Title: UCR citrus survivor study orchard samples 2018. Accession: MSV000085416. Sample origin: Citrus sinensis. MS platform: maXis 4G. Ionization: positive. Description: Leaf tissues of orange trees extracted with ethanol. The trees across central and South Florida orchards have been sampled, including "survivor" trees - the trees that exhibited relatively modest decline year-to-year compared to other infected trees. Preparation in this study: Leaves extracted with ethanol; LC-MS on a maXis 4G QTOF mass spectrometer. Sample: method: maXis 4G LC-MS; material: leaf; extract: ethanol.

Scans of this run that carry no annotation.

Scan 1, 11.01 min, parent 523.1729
119.0946 236
208.1475 261
215.0304 270
259.0983 251
265.0826 999
266.0887 208
267.1192 203
281.0776 526
294.1021 193
295.1475 193
299.0881 227
316.0442 198
351.1568 212
405.3066 212

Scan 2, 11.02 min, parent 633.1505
123.0833 45
177.1082 52
209.1341 41
213.0566 46
229.0902 46
282.9608 42
372.1009 40
374.1007 46
377.1432 43
403.1948 47
405.0885 58
421.2467 40
630.4539 47
633.1511 999

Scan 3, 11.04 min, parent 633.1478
101.0614 123
104.0156 123
125.0163 147
213.0563 126
275.0856 119
295.1861 164
311.1525 177
321.2453 116
387.4480 119
390.9014 123
404.1907 181
631.3276 153
631.4349 126
633.1530 999

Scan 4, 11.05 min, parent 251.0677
90.9763 115
115.0791 120
116.9684 86
123.0342 89
135.0670 103
149.1304 86
158.9207 72
159.9731 62
195.0652 358
196.0633 89
213.0549 60
249.0844 96
249.1724 118
251.0698 999

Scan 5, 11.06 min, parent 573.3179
81.0296 252
125.0579 467
133.1013 219
204.1871 231
243.1712 779
251.0372 183
283.0602 227
313.2066 219
329.1555 235
345.2369 999
346.2464 483
349.1409 776
570.5309 199
571.5328 207

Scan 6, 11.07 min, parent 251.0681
81.0722 65
105.0286 47
123.0414 41
127.0333 47
149.1293 36
150.0881 44
176.1144 67
193.0813 59
195.0655 123
201.8821 36
206.1277 44
226.8892 43
237.0548 44
251.0698 999

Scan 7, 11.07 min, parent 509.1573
116.9660 84
195.1303 90
212.1096 110
249.8851 82
251.0669 999
265.0808 219
270.0892 120
281.0804 995
282.0891 297
283.1144 116
295.1523 90
422.1963 84
466.5053 82
507.3616 90

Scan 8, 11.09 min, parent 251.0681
119.9714 80
121.0537 99
137.9633 97
139.0515 106
149.0363 97
149.0576 68
155.9715 73
179.0686 77
184.8873 94
193.0833 80
195.0696 203
206.1650 92
211.0934 90
251.0713 999

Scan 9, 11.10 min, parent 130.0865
84.0814 323
88.0028 144
97.0091 270
119.9652 43
130.0845 999

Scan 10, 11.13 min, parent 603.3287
123.0394 228
125.0582 377
138.0516 126
183.0981 117
243.1719 305
281.0912 123
323.1446 134
339.7923 128
345.2415 999
346.2433 354
349.1384 557
350.1464 126
385.1197 151
539.9700 143

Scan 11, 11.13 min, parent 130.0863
84.0798 338
86.0994 105
97.0093 44
109.0206 113
118.9679 69
120.0294 102
130.0881 999

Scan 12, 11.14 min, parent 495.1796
82.9445 87
196.1182 98
213.0545 144
237.1102 81
251.0685 300
251.1306 77
265.0829 999
267.0992 271
269.2493 92
285.1048 79
393.2433 79
477.1181 77
493.2423 79
493.3964 81

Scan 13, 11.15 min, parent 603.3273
81.0314 180
112.9899 129
125.0597 190
183.0968 134
213.0562 129
227.0608 117
243.1701 449
281.0786 114
345.2419 999
346.2427 287
349.1371 451
371.1751 124
379.1850 107
451.2152 101

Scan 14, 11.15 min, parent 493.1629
109.0605 133
111.1200 152
175.1200 172
251.0646 419
265.0541 152
265.0831 999
266.0935 175
267.0979 746
269.0801 195
292.2991 130
306.1207 130
390.0995 130
451.1702 143
491.2245 136

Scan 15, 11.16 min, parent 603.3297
81.0317 370
125.0584 254
170.0298 121
183.0991 214
227.0556 113
272.0560 121
279.1165 115
285.1278 124
289.1422 127
345.2427 999
346.2439 306
349.1066 136
349.1442 433
475.2290 136

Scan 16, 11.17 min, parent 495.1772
141.0511 95
141.0947 98
164.0833 100
169.9891 100
179.0646 124
251.0672 690
265.0825 999
266.0830 185
267.1019 227
285.1007 124
298.8430 106
309.1387 132
493.2297 156
493.2861 140

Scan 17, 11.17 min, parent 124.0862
81.0718 69
101.9510 85
102.9540 81
115.9667 157
116.9737 100
124.0860 999

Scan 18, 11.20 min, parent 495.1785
137.0566 75
140.0665 80
157.0824 66
180.0743 68
191.0685 87
219.0980 63
237.0468 61
251.0685 370
265.0827 999
266.0874 211
267.1043 293
269.0912 154
323.1514 71
493.2786 87

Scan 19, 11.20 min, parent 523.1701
80.9486 219
171.1010 148
229.0829 148
265.0847 999
281.0758 706
299.0978 183
311.1442 183
311.2991 160
322.7860 137
324.8000 140
459.4525 152
518.1110 140
521.2122 203
521.3136 258

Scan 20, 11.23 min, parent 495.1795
118.9576 91
123.0424 164
179.0689 135
245.1161 99
251.0690 376
253.1391 94
265.0859 999
266.0892 104
267.0989 327
269.0793 171
284.8132 94
430.9807 161
475.7904 96
493.2313 195

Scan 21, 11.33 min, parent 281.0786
80.9480 372
99.0789 263
111.1159 310
195.1675 279
203.1818 395
217.8690 511
224.0128 325
233.9340 279
265.2534 999
271.0232 302
271.0944 294
271.9611 271
279.1302 604
279.1562 271

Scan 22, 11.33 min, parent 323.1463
123.0432 38
215.2421 48
225.0509 43
239.0681 80
241.0511 60
243.0746 48
255.0630 63
281.0815 271
299.0938 54
303.1626 38
309.0046 46
321.1528 55
321.2161 42
323.1461 999

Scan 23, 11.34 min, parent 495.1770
123.0413 99
205.0799 147
217.1211 99
237.1007 101
251.0667 504
265.0837 999
266.0892 478
267.0995 748
268.1090 123
269.0788 164
285.1145 142
492.4002 123
493.1520 121
493.3042 147

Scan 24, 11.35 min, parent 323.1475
123.0390 83
145.0948 63
184.8931 57
209.0648 69
224.0589 57
239.0704 107
245.1159 56
251.9073 69
255.0617 137
281.0791 309
297.1090 99
311.1260 72
321.1707 131
323.1458 999

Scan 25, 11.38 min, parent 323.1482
80.9507 110
81.0690 102
153.0707 87
210.8200 75
250.1159 81
255.0657 356
261.8991 220
271.0986 124
281.0811 529
282.0773 130
297.1120 122
299.0978 108
321.1977 75
323.1476 999

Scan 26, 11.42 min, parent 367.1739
81.0695 184
95.0820 155
121.0639 422
123.0425 242
157.0245 159
178.0954 176
241.1550 184
258.9526 167
293.1357 176
343.1517 163
349.1862 155
365.1271 259
365.1954 180
367.1725 999

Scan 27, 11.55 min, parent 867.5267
115.1122 135
138.0640 141
243.2096 132
266.1633 125
345.2452 157
375.2528 229
459.9308 122
507.1996 179
507.2463 166
560.3155 135
641.5203 451
642.5317 160
643.5247 194
867.5299 999

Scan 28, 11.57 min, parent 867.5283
117.9601 137
123.0861 151
196.1099 137
204.1877 151
277.1372 137
341.3082 144
372.8141 144
381.2974 168
478.6534 140
505.0603 193
537.3231 158
641.5175 999
642.5114 291
867.5228 992

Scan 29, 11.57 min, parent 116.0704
115.9108 40
115.9429 119
115.9621 307
116.0316 49
116.0694 999

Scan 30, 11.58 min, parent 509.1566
123.0406 111
251.0670 902
265.0830 271
269.0819 163
277.1862 139
278.1143 107
281.0795 999
282.0928 105
283.2617 100
299.0877 291
328.9389 102
506.2643 94
507.1819 161
507.2258 109
